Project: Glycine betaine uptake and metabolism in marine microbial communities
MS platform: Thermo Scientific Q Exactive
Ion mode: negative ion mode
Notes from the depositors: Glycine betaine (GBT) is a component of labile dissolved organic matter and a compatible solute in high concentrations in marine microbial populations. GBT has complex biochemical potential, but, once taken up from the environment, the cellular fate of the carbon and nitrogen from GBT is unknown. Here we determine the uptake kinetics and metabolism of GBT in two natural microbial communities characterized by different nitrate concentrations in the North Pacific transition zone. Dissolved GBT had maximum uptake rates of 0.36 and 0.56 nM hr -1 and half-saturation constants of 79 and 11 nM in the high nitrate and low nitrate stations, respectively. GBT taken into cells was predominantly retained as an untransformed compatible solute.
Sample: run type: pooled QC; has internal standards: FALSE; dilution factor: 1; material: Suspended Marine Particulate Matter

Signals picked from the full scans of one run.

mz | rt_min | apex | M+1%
118.9914 | 1.83 | 5.5e5 | -
247.1701 | 1.83 | 4.1e5 | -
227.9616 | 1.83 | 2.1e5 | -
229.1442 | 1.83 | 2.1e5 | -
227.2013 | 1.85 | 3.6e5 | -
336.3273 | 1.85 | 1.1e5 | -
61.1144 | 1.86 | 8.1e5 | -
245.9357 | 1.86 | 7.8e5 | -
201.1490 | 1.86 | 3.2e5 | -
221.1544 | 1.86 | 2.6e5 | -
309.1712 | 1.86 | 1.4e5 | -
165.9782 | 1.88 | 4.5e5 | -
236.1053 | 1.88 | 2.0e5 | -
60.9735 | 1.88 | 1.5e5 | -
333.2072 | 1.88 | 1.3e5 | -
147.0302 | 1.89 | 1.5e5 | -
157.0511 | 1.91 | 9.6e5 | -
134.0349 | 1.91 | 8.4e5 | -
111.0552 | 1.91 | 8.1e5 | -
124.0505 | 1.91 | 6.5e5 | -
175.0618 | 1.91 | 6.0e5 | -
138.0662 | 1.91 | 5.3e5 | -
99.0187 | 1.91 | 4.3e5 | -
137.0347 | 1.91 | 1.6e5 | -
307.1916 | 1.91 | 1.5e5 | -
90.0085 | 1.92 | 8.7e5 | -
123.0552 | 1.92 | 8.3e5 | -
66.0085 | 1.92 | 8.2e5 | -
82.0285 | 1.92 | 7.3e5 | -
198.0779 | 1.92 | 7.2e5 | -
173.0824 | 1.92 | 6.8e5 | -
95.0239 | 1.92 | 6.7e5 | -
185.1540 | 1.92 | 5.6e5 | -
187.1333 | 1.92 | 5.3e5 | -
108.0192 | 1.92 | 4.7e5 | -
121.0396 | 1.92 | 4.6e5 | -
190.0728 | 1.92 | 4.0e5 | -
185.0825 | 1.92 | 3.9e5 | -
116.0243 | 1.92 | 3.8e5 | -
67.0289 | 1.92 | 3.7e5 | -
119.0603 | 1.92 | 3.6e5 | -
89.0132 | 1.92 | 3.4e5 | -
146.0349 | 1.92 | 3.3e5 | -
76.9867 | 1.92 | 3.3e5 | -
93.0082 | 1.92 | 3.3e5 | -
200.0937 | 1.92 | 3.2e5 | -
69.0081 | 1.92 | 3.2e5 | -
201.0775 | 1.92 | 3.1e5 | -
183.0668 | 1.92 | 3.1e5 | -
188.0932 | 1.92 | 2.9e5 | -
148.0618 | 1.92 | 2.5e5 | -
164.0821 | 1.92 | 2.5e5 | -
111.0188 | 1.92 | 2.4e5 | -
135.0301 | 1.92 | 2.3e5 | -
117.0188 | 1.92 | 2.2e5 | -
94.0398 | 1.92 | 2.0e5 | -
109.0508 | 1.92 | 1.9e5 | -
230.1044 | 1.92 | 1.6e5 | -
401.0875 | 1.92 | 1.5e5 | -
152.0456 | 1.92 | 1.4e5 | -
113.0344 | 1.92 | 1.3e5 | -
115.0389 | 1.92 | 1.2e5 | -
253.1445 | 1.94 | 3.9e5 | -
182.0087 | 1.94 | 8.3e4 | -
218.1044 | 1.96 | 1.5e5 | -
92.0493 | 1.96 | 1.4e5 | -
123.9009 | 1.96 | 1.4e5 | -
217.1441 | 1.97 | 2.0e5 | -
81.0445 | 1.99 | 8.7e5 | -
150.0663 | 1.99 | 8.2e5 | -
110.0348 | 1.99 | 7.4e5 | -
122.0348 | 1.99 | 6.6e5 | -
144.0556 | 1.99 | 6.0e5 | -
172.0620 | 1.99 | 5.8e5 | -
134.0713 | 1.99 | 5.3e5 | -
123.0665 | 1.99 | 4.8e5 | -
162.0776 | 1.99 | 4.6e5 | -
97.0395 | 1.99 | 4.5e5 | -
184.0622 | 1.99 | 4.1e5 | -
202.0729 | 1.99 | 3.8e5 | -
160.0619 | 1.99 | 3.7e5 | -
216.0886 | 1.99 | 3.4e5 | -
161.0460 | 1.99 | 3.3e5 | -
210.0781 | 1.99 | 2.7e5 | -
133.0396 | 1.99 | 2.5e5 | -
135.0554 | 1.99 | 2.3e5 | -
94.0286 | 1.99 | 2.1e5 | -
188.0571 | 1.99 | 2.0e5 | -
204.0885 | 1.99 | 1.9e5 | -
209.1542 | 1.99 | 1.6e5 | -
151.0616 | 1.99 | 1.6e5 | -
96.0079 | 1.99 | 1.4e5 | -
84.0442 | 1.99 | 1.1e5 | -
189.0774 | 2.00 | 4.9e5 | -
119.0239 | 2.00 | 2.4e5 | -
102.0548 | 2.00 | 1.3e5 | -
61.0087 | 2.02 | 1.6e5 | -
213.1489 | 2.02 | 1.4e5 | -
61.0173 | 2.03 | 3.4e5 | -
165.0185 | 2.05 | 2.8e5 | -
